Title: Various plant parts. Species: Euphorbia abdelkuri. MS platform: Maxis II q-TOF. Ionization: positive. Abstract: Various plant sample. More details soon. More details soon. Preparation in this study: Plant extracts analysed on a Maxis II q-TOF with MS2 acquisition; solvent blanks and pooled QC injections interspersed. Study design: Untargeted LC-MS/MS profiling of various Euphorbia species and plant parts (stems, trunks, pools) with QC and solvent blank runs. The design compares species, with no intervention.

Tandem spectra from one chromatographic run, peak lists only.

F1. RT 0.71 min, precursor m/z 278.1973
- 91.0540=7
- 105.0698=9
- 117.0700=10
- 155.0862=4
- 179.0853=2
- 191.0862=7
- 205.1017=3
- 233.1342=46
- 234.1364=7
- 278.1941=100

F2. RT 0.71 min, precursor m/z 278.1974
- 91.0541=7
- 105.0696=9
- 117.0699=10
- 155.0855=4
- 191.0862=7
- 205.1018=3
- 218.1093=3
- 233.1341=45
- 234.1365=6
- 278.1939=100

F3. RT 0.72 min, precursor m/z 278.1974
- 91.0540=7
- 105.0698=10
- 117.0701=10
- 155.0862=4
- 191.0864=7
- 205.1015=3
- 218.1092=3
- 233.1342=45
- 234.1364=6
- 278.1939=100

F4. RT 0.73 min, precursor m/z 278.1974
- 91.0541=8
- 105.0700=8
- 117.0701=10
- 155.0861=4
- 191.0862=6
- 205.1008=3
- 218.1097=2
- 233.1341=43
- 234.1361=6
- 278.1940=100

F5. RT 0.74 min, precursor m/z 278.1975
- 91.0541=7
- 105.0698=9
- 117.0700=10
- 155.0861=4
- 191.0863=7
- 205.1017=3
- 218.1092=2
- 233.1344=46
- 234.1363=6
- 278.1943=100

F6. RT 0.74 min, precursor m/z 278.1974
- 91.0542=7
- 105.0699=9
- 117.0700=10
- 155.0858=4
- 191.0863=7
- 205.1017=3
- 218.1092=2
- 233.1342=45
- 234.1366=6
- 278.1940=100

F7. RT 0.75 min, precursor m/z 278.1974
- 91.0542=7
- 105.0696=9
- 117.0698=10
- 155.0859=4
- 179.0859=2
- 191.0858=7
- 205.1022=3
- 233.1342=46
- 234.1365=6
- 278.1940=100

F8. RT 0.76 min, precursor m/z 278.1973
- 91.0540=8
- 105.0697=10
- 117.0699=10
- 155.0861=4
- 179.0856=3
- 191.0861=7
- 205.1019=3
- 233.1342=45
- 234.1363=6
- 278.1939=100

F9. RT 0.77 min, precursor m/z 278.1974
- 91.0539=6
- 105.0698=8
- 117.0699=9
- 155.0858=4
- 191.0865=6
- 205.1015=2
- 218.1098=2
- 233.1341=45
- 234.1364=6
- 278.1942=100

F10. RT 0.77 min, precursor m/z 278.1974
- 91.0539=8
- 105.0699=10
- 117.0701=9
- 155.0861=4
- 179.0855=2
- 191.0863=7
- 205.1018=2
- 233.1344=43
- 234.1363=6
- 278.1942=100

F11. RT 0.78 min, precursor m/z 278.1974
- 91.0541=6
- 105.0698=7
- 117.0701=8
- 155.0857=3
- 191.0862=6
- 205.1019=2
- 218.1097=2
- 233.1343=43
- 234.1364=6
- 278.1940=100

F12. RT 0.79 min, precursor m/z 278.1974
- 91.0540=7
- 105.0698=9
- 117.0700=9
- 155.0858=4
- 191.0865=6
- 205.1018=2
- 218.1094=2
- 233.1340=42
- 234.1365=6
- 278.1939=100

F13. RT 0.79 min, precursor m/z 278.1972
- 91.0537=7
- 105.0696=8
- 117.0697=9
- 155.0860=4
- 191.0859=6
- 205.1014=2
- 218.1097=2
- 233.1339=41
- 234.1361=6
- 278.1937=100

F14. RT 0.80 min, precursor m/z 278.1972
- 91.0539=7
- 105.0696=9
- 117.0699=9
- 155.0855=4
- 191.0858=6
- 205.1011=2
- 218.1089=2
- 233.1337=39
- 234.1364=6
- 278.1937=100

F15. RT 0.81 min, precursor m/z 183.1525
- 72.0804=36
- 85.0644=3
- 156.1386=100
- 157.1418=8
- 183.1492=43

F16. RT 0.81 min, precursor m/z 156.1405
- 72.0797=100
- 73.0831=7
- 85.0617=12
- 95.0471=4
- 119.0881=9
- 128.0699=5
- 139.0749=5
- 140.1067=10
- 156.1388=16

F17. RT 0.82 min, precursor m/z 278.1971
- 91.0541=6
- 105.0698=8
- 117.0700=9
- 155.0861=4
- 179.0852=2
- 191.0862=6
- 205.1016=2
- 233.1339=32
- 234.1358=5
- 278.1934=100

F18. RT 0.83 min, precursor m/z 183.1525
- 72.0803=37
- 85.0636=3
- 156.1389=100
- 157.1417=9
- 183.1495=39

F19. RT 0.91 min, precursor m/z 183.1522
- 72.0804=39
- 73.0837=2
- 85.0642=4
- 156.1387=100
- 157.1422=8
- 183.1492=39

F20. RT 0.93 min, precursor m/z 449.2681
- 133.1006=100
- 193.1227=51
- 205.1357=36
- 210.0981=23
- 277.1630=33
- 295.1693=56
- 313.1769=60
- 314.1768=21
- 373.1885=63
- 391.2739=20

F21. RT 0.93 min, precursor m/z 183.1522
- 72.0802=41
- 85.0646=4
- 156.1383=100
- 157.1422=6
- 183.1495=41

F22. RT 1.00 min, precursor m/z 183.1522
- 72.0801=41
- 85.0633=2
- 156.1388=100
- 157.1413=7
- 183.1490=42

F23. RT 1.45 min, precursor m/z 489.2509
- 249.1660=33
- 265.1606=40
- 275.1428=35
- 277.1583=37
- 293.1523=34
- 295.1681=100
- 311.1624=80
- 312.1664=32
- 313.1796=30
- 395.2244=17

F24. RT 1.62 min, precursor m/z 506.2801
- 265.1575=15
- 275.1371=17
- 283.1685=10
- 293.1530=43
- 311.1637=100
- 312.1679=23
- 329.1738=19
- 371.1831=13
- 391.2105=70
- 471.2351=12

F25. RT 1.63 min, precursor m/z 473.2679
- 83.0495=33
- 171.0615=18
- 237.1615=19
- 265.1571=43
- 267.1663=19
- 275.1334=37
- 293.1546=100
- 311.1648=73
- 312.1692=29
- 371.1890=21

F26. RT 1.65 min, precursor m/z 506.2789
- 265.1581=13
- 275.1322=12
- 293.1532=40
- 311.1637=100
- 312.1653=23
- 329.1743=13
- 371.1843=11
- 391.2106=62
- 431.2422=11
- 471.2342=12

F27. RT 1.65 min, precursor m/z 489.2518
- 249.1601=29
- 265.1568=36
- 277.1564=45
- 283.1641=23
- 293.1533=58
- 295.1704=83
- 311.1663=100
- 313.1822=41
- 395.2210=24
- 455.2343=28

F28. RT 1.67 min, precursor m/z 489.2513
- 249.1623=39
- 265.1579=40
- 267.1733=32
- 275.1365=30
- 277.1565=57
- 293.1528=50
- 295.1684=94
- 311.1635=100
- 313.1768=26
- 455.2444=26

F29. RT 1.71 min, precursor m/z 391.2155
- 137.0947=19
- 145.1017=20
- 149.0238=72
- 167.0344=27
- 267.1743=17
- 285.1826=20
- 295.1709=18
- 313.1767=30
- 331.1879=22
- 391.2096=100

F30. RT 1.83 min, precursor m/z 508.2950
- 285.1878=6
- 293.1531=9
- 311.1635=23
- 312.1656=7
- 313.1799=12
- 331.1893=6
- 391.2097=100
- 392.2119=30
- 431.2409=14
- 432.2432=5

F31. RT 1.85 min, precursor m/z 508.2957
- 285.1846=6
- 293.1524=5
- 295.1703=5
- 311.1637=14
- 312.1652=5
- 313.1791=11
- 391.2095=100
- 392.2130=27
- 431.2424=17
- 432.2441=5

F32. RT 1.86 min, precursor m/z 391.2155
- 109.0648=16
- 121.0999=22
- 149.0223=64
- 149.0986=21
- 167.0339=21
- 267.1731=19
- 285.1821=22
- 313.1792=26
- 331.1902=19
- 391.2113=100

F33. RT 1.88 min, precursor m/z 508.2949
- 267.1738=5
- 285.1867=6
- 295.1668=4
- 311.1628=9
- 313.1793=11
- 331.1881=6
- 391.2099=100
- 392.2139=26
- 431.2412=17
- 432.2459=5

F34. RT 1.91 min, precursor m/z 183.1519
- 72.0799=45
- 73.0851=4
- 85.0632=4
- 88.9331=3
- 113.9623=3
- 141.9559=3
- 156.1383=100
- 157.1467=5
- 159.9656=3
- 183.1494=45

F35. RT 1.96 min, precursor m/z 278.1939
- 91.0532=24
- 105.0678=24
- 117.0676=28
- 129.0670=6
- 149.0217=13
- 155.0860=14
- 179.0814=6
- 191.0857=25
- 233.1313=100
- 234.1363=15

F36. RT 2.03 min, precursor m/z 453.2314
- 105.0331=100
- 201.1255=43
- 215.1439=53
- 229.1574=47
- 257.1908=84
- 267.1794=61
- 295.1706=56
- 296.1713=50
- 313.1770=42
- 314.1810=87

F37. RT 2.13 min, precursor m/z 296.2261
- 107.0487=33
- 149.0588=71
- 150.0619=6
- 167.0706=100
- 168.0733=9
- 219.1751=4
- 223.1338=9

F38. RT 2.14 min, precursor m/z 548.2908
- 247.1473=11
- 265.1585=32
- 275.1417=14
- 283.1692=20
- 293.1532=81
- 294.1552=15
- 311.1636=100
- 312.1654=22
- 353.1743=30
- 371.1830=20

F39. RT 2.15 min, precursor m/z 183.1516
- 72.0814=20
- 73.0373=3
- 73.0829=5
- 141.0678=3
- 141.9601=3
- 149.1393=2
- 156.1373=100
- 157.1417=7
- 165.0530=3
- 183.1493=27

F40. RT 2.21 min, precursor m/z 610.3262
- 83.0480=16
- 161.0967=28
- 267.1743=53
- 285.1847=25
- 295.1689=46
- 313.1786=74
- 314.1812=22
- 355.1887=19
- 533.2734=100
- 534.2720=32

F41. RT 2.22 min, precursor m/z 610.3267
- 161.0961=18
- 267.1736=34
- 285.1854=25
- 295.1687=48
- 313.1799=64
- 355.1883=21
- 373.1975=21
- 531.2610=16
- 533.2750=100
- 534.2755=37

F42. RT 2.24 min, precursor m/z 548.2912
- 83.0485=14
- 265.1590=34
- 275.1426=14
- 283.1685=17
- 293.1533=76
- 294.1568=19
- 311.1646=100
- 312.1669=23
- 353.1740=31
- 371.1824=18

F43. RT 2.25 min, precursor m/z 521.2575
- 103.0544=4
- 131.0491=100
- 132.0518=8
- 213.1294=4
- 257.1889=4
- 267.1747=10
- 285.1859=7
- 295.1686=7
- 313.1776=8
- 521.2522=35

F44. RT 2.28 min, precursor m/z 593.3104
- 265.1577=46
- 283.1678=28
- 293.1537=84
- 295.1634=24
- 311.1622=100
- 353.1772=32
- 355.1705=66
- 356.1679=32
- 371.1876=25
- 475.2350=42

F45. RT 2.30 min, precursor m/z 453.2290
- 93.0730=1
- 295.1740=2
- 313.1825=4
- 316.1970=1
- 335.1646=6
- 353.1724=49
- 354.1736=14
- 355.1830=1
- 377.1973=2
- 453.2231=100

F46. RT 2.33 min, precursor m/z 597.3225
- 124.0391=100
- 267.1727=11
- 293.1542=10
- 295.1645=11
- 296.1691=6
- 311.1643=13
- 313.1794=14
- 373.2052=7
- 475.2353=11
- 538.2460=6

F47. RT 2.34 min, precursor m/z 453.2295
- 133.0982=2
- 267.1654=3
- 295.1724=2
- 313.1817=4
- 314.1864=2
- 335.1628=7
- 353.1714=56
- 354.1728=14
- 377.1928=4
- 453.2240=100

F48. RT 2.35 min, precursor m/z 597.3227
- 124.0390=100
- 125.0415=5
- 225.1241=5
- 267.1719=12
- 293.1544=7
- 295.1690=15
- 311.1598=15
- 313.1793=9
- 415.2117=5
- 475.2298=10

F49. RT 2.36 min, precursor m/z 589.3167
- 137.0615=30
- 235.1103=30
- 265.1587=40
- 275.1535=31
- 283.1761=40
- 293.1517=97
- 353.1786=40
- 354.1805=49
- 355.1691=100
- 469.1876=30

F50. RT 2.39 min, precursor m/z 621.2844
- 88.0745=8
- 335.1592=20
- 336.1606=2
- 353.1711=46
- 354.1718=9
- 413.1921=100
- 414.1927=23
- 415.1992=4
- 561.2430=31
- 562.2449=12

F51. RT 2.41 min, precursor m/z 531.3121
- 265.1585=42
- 293.1518=38
- 295.1671=71
- 296.1679=31
- 311.1643=100
- 313.1760=60
- 371.1862=24
- 389.1954=34
- 390.2012=51
- 531.3072=45

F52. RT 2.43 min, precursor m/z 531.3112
- 102.0913=28
- 283.1678=28
- 293.1534=26
- 295.1718=92
- 311.1642=72
- 313.1786=67
- 314.1837=26
- 389.1918=61
- 390.1987=100
- 391.2033=74

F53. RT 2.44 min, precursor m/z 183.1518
- 72.0796=59
- 100.0495=3
- 102.0900=3
- 122.0195=4
- 130.9294=3
- 141.0914=3
- 141.9563=13
- 154.9904=3
- 156.1368=100
- 157.1475=4

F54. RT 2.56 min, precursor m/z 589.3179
- 105.0355=32
- 158.0002=36
- 223.1523=24
- 253.1265=25
- 263.1447=33
- 278.1626=29
- 293.1549=100
- 311.1689=48
- 313.1767=41
- 353.1752=26

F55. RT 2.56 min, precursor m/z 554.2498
- 131.0492=20
- 267.1743=26
- 295.1693=28
- 313.1800=33
- 393.1673=72
- 453.1873=100
- 454.1902=27
- 475.2309=40
- 476.2345=18
- 554.2435=60

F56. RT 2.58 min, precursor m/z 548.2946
- 265.1591=14
- 275.1383=12
- 283.1696=10
- 293.1546=36
- 294.1575=7
- 311.1667=100
- 312.1681=22
- 353.1748=8
- 371.1849=10
- 471.2369=6

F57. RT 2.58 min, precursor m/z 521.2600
- 103.0539=4
- 131.0497=100
- 132.0526=10
- 201.1270=4
- 257.1901=4
- 267.1740=9
- 285.1845=6
- 295.1691=7
- 313.1796=9
- 521.2526=41

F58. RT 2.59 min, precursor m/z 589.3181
- 83.0497=71
- 158.0076=80
- 161.0975=47
- 211.1230=58
- 247.1434=67
- 263.1337=47
- 281.1362=58
- 293.1549=100
- 294.1525=97
- 313.1741=61

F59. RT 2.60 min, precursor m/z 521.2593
- 131.0498=100
- 132.0526=11
- 165.0913=4
- 201.1273=4
- 257.1894=5
- 267.1740=11
- 285.1853=7
- 295.1689=8
- 313.1795=10
- 521.2527=48

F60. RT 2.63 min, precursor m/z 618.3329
- 88.0753=100
- 89.0767=7
- 265.1601=4
- 283.1679=3
- 293.1538=10
- 311.1619=17
- 312.1668=5
- 371.1859=3
- 553.2374=3
- 618.3301=9

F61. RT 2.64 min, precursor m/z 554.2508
- 267.1734=35
- 285.1848=24
- 295.1687=36
- 313.1790=54
- 393.1661=66
- 453.1876=100
- 454.1905=28
- 475.2315=57
- 476.2361=25
- 554.2426=57

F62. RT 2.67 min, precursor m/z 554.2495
- 267.1742=36
- 285.1844=26
- 295.1682=40
- 313.1784=57
- 393.1664=74
- 453.1866=100
- 454.1920=25
- 475.2311=59
- 476.2346=34
- 554.2421=65

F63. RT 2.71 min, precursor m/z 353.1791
- 105.0692=17
- 143.0851=18
- 209.0930=22
- 223.1105=29
- 251.1074=16
- 265.1574=61
- 293.1553=100
- 293.2031=23
- 311.1614=16
- 353.1751=63

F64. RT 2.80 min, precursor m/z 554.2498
- 131.0487=25
- 267.1741=19
- 295.1676=21
- 313.1796=27
- 393.1651=75
- 394.1693=16
- 453.1880=100
- 454.1897=28
- 475.2337=33
- 554.2421=80

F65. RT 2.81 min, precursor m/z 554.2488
- 131.0486=20
- 267.1737=17
- 295.1669=18
- 313.1796=22
- 393.1667=69
- 453.1866=100
- 454.1892=30
- 475.2322=30
- 521.2491=16
- 554.2426=65

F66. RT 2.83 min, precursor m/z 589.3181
- 157.9972=9
- 232.1277=6
- 237.1674=8
- 265.1644=13
- 283.1674=6
- 293.1533=21
- 311.1638=16
- 337.1629=6
- 384.2344=7
- 589.3125=100

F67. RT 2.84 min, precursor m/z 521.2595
- 131.0497=100
- 132.0528=11
- 201.1274=4
- 225.1638=4
- 257.1899=5
- 267.1743=11
- 285.1846=7
- 295.1693=8
- 313.1789=10
- 521.2526=59

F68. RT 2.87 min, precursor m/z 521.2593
- 103.0539=4
- 131.0494=100
- 132.0524=11
- 249.1632=4
- 257.1906=5
- 267.1742=10
- 285.1833=7
- 295.1683=8
- 313.1794=10
- 521.2517=50

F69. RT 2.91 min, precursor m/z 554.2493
- 311.1625=8
- 312.1667=6
- 313.1713=12
- 333.1451=9
- 365.1728=7
- 393.1663=67
- 394.1696=17
- 453.1871=100
- 454.1883=25
- 554.2423=63

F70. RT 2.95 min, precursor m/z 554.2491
- 311.1623=8
- 312.1667=8
- 313.1689=10
- 314.1734=10
- 333.1449=11
- 393.1651=65
- 394.1687=12
- 453.1873=100
- 454.1899=26
- 554.2428=61

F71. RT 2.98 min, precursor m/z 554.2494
- 312.1663=9
- 313.1698=15
- 314.1747=13
- 333.1468=7
- 365.1699=7
- 393.1668=67
- 394.1682=16
- 453.1873=100
- 454.1889=27
- 554.2429=61

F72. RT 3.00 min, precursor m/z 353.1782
- 105.0694=26
- 223.1123=38
- 237.1646=32
- 250.1303=19
- 265.1575=70
- 266.1650=16
- 293.1503=100
- 294.1596=28
- 311.1647=65
- 312.2521=22

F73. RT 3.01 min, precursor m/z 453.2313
- 83.0478=18
- 265.1598=5
- 293.1562=10
- 294.1563=5
- 295.1656=6
- 311.1645=9
- 353.1731=100
- 354.1794=20
- 355.1897=4
- 393.2046=19

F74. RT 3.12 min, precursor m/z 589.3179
- 157.9999=71
- 207.1055=48
- 254.1207=44
- 265.1585=100
- 285.1854=44
- 293.1510=69
- 311.1580=75
- 313.1766=46
- 469.1708=51
- 512.4038=43

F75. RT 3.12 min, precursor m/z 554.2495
- 311.1628=9
- 333.1454=12
- 365.1719=8
- 393.1670=65
- 394.1696=17
- 453.1874=100
- 454.1900=30
- 475.2563=7
- 495.2352=11
- 554.2429=66

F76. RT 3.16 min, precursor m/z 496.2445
- 105.0331=39
- 267.1746=22
- 285.1824=12
- 295.1666=19
- 296.1730=13
- 297.1772=16
- 313.1773=20
- 395.1832=100
- 396.1869=24
- 496.2373=48

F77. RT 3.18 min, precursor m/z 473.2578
- 265.1588=30
- 267.1717=35
- 277.1556=22
- 279.1718=19
- 293.1557=52
- 295.1679=61
- 311.1638=60
- 313.1781=100
- 371.1873=24
- 473.2528=54

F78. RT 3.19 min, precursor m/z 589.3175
- 121.0269=39
- 158.0011=42
- 221.1293=37
- 225.1349=33
- 227.1390=37
- 253.1583=38
- 265.1460=36
- 293.1554=62
- 311.1652=100
- 409.1360=33

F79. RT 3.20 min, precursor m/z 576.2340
- 105.0332=21
- 293.1526=17
- 393.1668=66
- 394.1707=19
- 453.1872=100
- 454.1901=26
- 455.2012=17
- 497.2423=16
- 517.2180=30
- 576.2255=38

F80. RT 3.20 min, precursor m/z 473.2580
- 265.1597=11
- 267.1719=21
- 279.1758=12
- 293.1553=32
- 295.1678=40
- 297.1829=12
- 311.1655=22
- 313.1789=100
- 371.1861=12
- 379.2249=12

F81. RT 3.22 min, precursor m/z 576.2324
- 105.0338=26
- 333.1467=14
- 393.1656=82
- 394.1710=16
- 453.1859=100
- 454.1896=28
- 455.1976=14
- 497.2446=15
- 517.2177=23
- 576.2256=43

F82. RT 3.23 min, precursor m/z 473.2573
- 267.1729=15
- 277.1513=20
- 279.1734=45
- 293.1560=40
- 295.1682=39
- 297.1820=16
- 311.1639=38
- 313.1803=100
- 353.1733=16
- 473.2529=29

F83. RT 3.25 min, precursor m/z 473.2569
- 267.1735=22
- 277.1567=14
- 279.1730=38
- 293.1514=38
- 295.1688=47
- 296.1685=15
- 297.1839=19
- 311.1661=43
- 313.1790=100
- 473.2526=12

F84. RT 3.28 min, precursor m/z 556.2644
- 333.1458=7
- 389.1934=17
- 390.2014=8
- 393.1653=70
- 394.1682=21
- 453.1865=100
- 454.1910=29
- 495.2297=6
- 554.2460=9
- 556.2587=74

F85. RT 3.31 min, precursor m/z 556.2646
- 311.1653=6
- 333.1443=8
- 365.1726=6
- 389.1971=9
- 393.1663=69
- 394.1700=22
- 453.1854=100
- 454.1885=29
- 554.2451=10
- 556.2569=77

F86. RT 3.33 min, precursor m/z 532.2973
- 83.0490=18
- 249.1641=36
- 267.1749=30
- 277.1582=100
- 278.1626=20
- 295.1688=97
- 296.1719=22
- 311.1646=14
- 337.1792=21
- 355.1922=46

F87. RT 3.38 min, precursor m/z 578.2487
- 105.0331=20
- 293.1539=33
- 313.1774=19
- 395.1822=26
- 433.2187=17
- 455.2008=37
- 456.2050=13
- 517.2181=100
- 518.2213=36
- 578.2424=12

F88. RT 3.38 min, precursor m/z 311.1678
- 105.0709=7
- 157.1029=11
- 207.1161=7
- 237.1098=8
- 267.1783=7
- 277.1534=12
- 283.1620=8
- 293.1732=100
- 294.1776=15
- 295.1713=20

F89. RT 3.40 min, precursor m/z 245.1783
- 71.0824=20
- 73.0237=7
- 105.0314=10
- 115.0385=100
- 115.0596=9
- 133.0468=28
- 167.0998=10
- 227.1846=9
- 228.1249=14
- 229.7476=7

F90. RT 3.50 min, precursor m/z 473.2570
- 265.1572=13
- 267.1718=14
- 277.1517=11
- 283.1701=11
- 293.1510=25
- 295.1684=23
- 297.1882=12
- 311.1647=29
- 312.1658=10
- 313.1780=100

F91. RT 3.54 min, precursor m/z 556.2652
- 333.1447=11
- 365.1724=8
- 389.1931=8
- 393.1662=73
- 394.1685=18
- 453.1866=100
- 454.1886=30
- 455.1883=5
- 554.2399=8
- 556.2569=72

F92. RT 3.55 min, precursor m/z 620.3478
- 88.0748=100
- 89.0730=3
- 237.1687=3
- 265.1537=4
- 283.1648=4
- 293.1543=13
- 294.1494=3
- 311.1631=18
- 371.1861=3
- 620.3414=4

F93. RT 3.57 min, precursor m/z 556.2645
- 277.1571=5
- 333.1429=9
- 365.1695=5
- 389.1932=8
- 393.1658=70
- 394.1691=17
- 453.1863=100
- 454.1896=30
- 455.1916=6
- 556.2574=71

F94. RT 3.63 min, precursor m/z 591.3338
- 207.1192=37
- 265.1557=64
- 266.1575=38
- 267.1746=59
- 293.1581=66
- 294.1566=58
- 295.1663=69
- 311.1657=100
- 312.1666=72
- 493.2138=58

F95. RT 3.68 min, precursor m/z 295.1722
- 105.0686=11
- 161.0955=100
- 162.0987=17
- 203.1061=46
- 204.1103=9
- 221.1167=22
- 238.1453=5
- 267.1761=6
- 277.1778=25
- 278.1823=5

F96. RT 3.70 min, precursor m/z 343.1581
- 105.0325=25
- 163.0754=100
- 164.0783=12

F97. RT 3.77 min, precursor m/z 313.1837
- 123.0796=6
- 163.1114=7
- 207.1166=8
- 225.1269=8
- 253.1197=6
- 267.1725=11
- 277.1593=6
- 285.1835=5
- 295.1684=25
- 313.1795=100

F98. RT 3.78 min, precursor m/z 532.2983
- 249.1625=36
- 267.1745=31
- 277.1575=100
- 278.1613=24
- 295.1686=100
- 296.1698=19
- 313.1793=16
- 337.1779=18
- 355.1891=40
- 455.2408=13

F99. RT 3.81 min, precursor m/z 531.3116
- 249.1669=22
- 267.1719=30
- 277.1583=97
- 278.1612=21
- 295.1693=100
- 296.1727=16
- 313.1809=33
- 337.1777=14
- 355.1893=43
- 377.2115=14

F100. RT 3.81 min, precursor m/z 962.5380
- 267.1741=3
- 295.1693=10
- 296.1720=2
- 313.1815=100
- 314.1832=15
- 355.1891=3
- 395.2200=3
- 473.2524=14
- 474.2551=4

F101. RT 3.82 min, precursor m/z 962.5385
- 267.1745=3
- 295.1694=12
- 296.1722=3
- 313.1824=100
- 314.1833=18
- 355.1894=3
- 395.2205=3
- 473.2529=19
- 474.2551=5

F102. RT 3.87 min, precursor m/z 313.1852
- 123.0800=26
- 163.1120=23
- 171.0804=24
- 207.1174=34
- 211.1113=24
- 225.1272=37
- 253.1219=25
- 267.1740=47
- 277.1572=26
- 295.1683=100

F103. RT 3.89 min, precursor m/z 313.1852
- 123.0801=5
- 163.1115=4
- 171.0799=4
- 207.1169=6
- 211.1112=4
- 225.1268=7
- 267.1739=9
- 277.1588=5
- 295.1692=18
- 313.1806=100

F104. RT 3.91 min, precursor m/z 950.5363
- 267.1735=4
- 295.1685=16
- 296.1725=3
- 313.1795=100
- 314.1825=24
- 355.1892=4
- 461.2520=6
- 473.2512=15
- 474.2542=4
- 495.2332=3

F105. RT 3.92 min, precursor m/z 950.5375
- 267.1735=4
- 295.1689=15
- 296.1724=3
- 313.1797=100
- 314.1830=22
- 355.1888=3
- 461.2515=6
- 473.2523=16
- 474.2537=4
- 495.2332=4

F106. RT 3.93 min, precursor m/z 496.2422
- 314.1817=6
- 315.1847=5
- 316.1860=8
- 335.1605=38
- 336.1611=8
- 395.1812=93
- 396.1843=27
- 435.2128=19
- 436.2138=7
- 496.2370=100

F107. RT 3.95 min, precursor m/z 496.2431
- 315.1863=10
- 316.1869=6
- 317.1935=3
- 335.1608=38
- 336.1635=7
- 395.1819=87
- 395.2424=3
- 396.1849=20
- 435.2106=17
- 496.2380=100

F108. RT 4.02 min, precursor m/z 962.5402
- 267.1742=4
- 295.1697=15
- 296.1723=3
- 313.1831=100
- 314.1836=26
- 355.1894=4
- 395.2203=4
- 473.2534=30
- 474.2560=7
- 490.2776=3

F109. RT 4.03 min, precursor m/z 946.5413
- 251.1788=21
- 279.1740=67
- 280.1776=13
- 295.1685=15
- 297.1849=54
- 313.1791=100
- 314.1817=19
- 339.1945=22
- 357.2046=22
- 473.2499=17

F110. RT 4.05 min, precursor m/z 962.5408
- 267.1744=4
- 295.1696=16
- 296.1727=3
- 313.1833=100
- 314.1839=28
- 315.1856=3
- 355.1898=4
- 395.2207=4
- 473.2537=31
- 474.2557=7

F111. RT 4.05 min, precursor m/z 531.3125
- 237.1185=4
- 249.1585=4
- 267.1814=7
- 277.1552=8
- 295.1666=17
- 296.1824=6
- 313.1796=16
- 337.1780=4
- 355.1869=6
- 531.3057=100

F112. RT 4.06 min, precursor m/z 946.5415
- 251.1795=21
- 279.1735=65
- 280.1769=14
- 295.1699=14
- 297.1846=51
- 313.1794=100
- 314.1820=20
- 339.1939=22
- 357.2056=21
- 473.2503=19

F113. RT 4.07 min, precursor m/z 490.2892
- 267.1743=8
- 277.1585=4
- 285.1846=4
- 295.1702=29
- 296.1725=5
- 313.1829=100
- 314.1846=44
- 355.1898=4
- 473.2541=19
- 474.2555=4

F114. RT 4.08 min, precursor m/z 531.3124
- 83.0455=16
- 249.1644=24
- 257.1206=17
- 267.1709=67
- 277.1586=69
- 280.1505=16
- 295.1727=100
- 313.1788=91
- 337.1793=15
- 355.1914=53

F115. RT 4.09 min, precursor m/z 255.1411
- 123.0793=31
- 159.0773=13
- 195.1138=26
- 209.1325=48
- 213.1261=65
- 222.1042=17
- 227.1413=60
- 228.1442=14
- 237.1255=100
- 238.1299=13

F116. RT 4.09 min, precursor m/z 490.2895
- 267.1747=8
- 277.1584=4
- 295.1700=29
- 296.1724=6
- 313.1830=100
- 314.1846=46
- 315.1856=4
- 355.1897=5
- 473.2537=19
- 474.2555=5

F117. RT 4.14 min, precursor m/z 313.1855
- 123.0800=5
- 171.0798=4
- 207.1173=6
- 225.1275=7
- 253.1217=4
- 267.1743=9
- 277.1590=4
- 285.1841=4
- 295.1689=17
- 313.1814=100

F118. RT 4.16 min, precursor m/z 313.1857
- 123.0803=24
- 171.0803=24
- 207.1172=26
- 211.1122=23
- 225.1274=35
- 253.1216=24
- 267.1743=47
- 277.1584=26
- 285.1845=24
- 295.1689=100
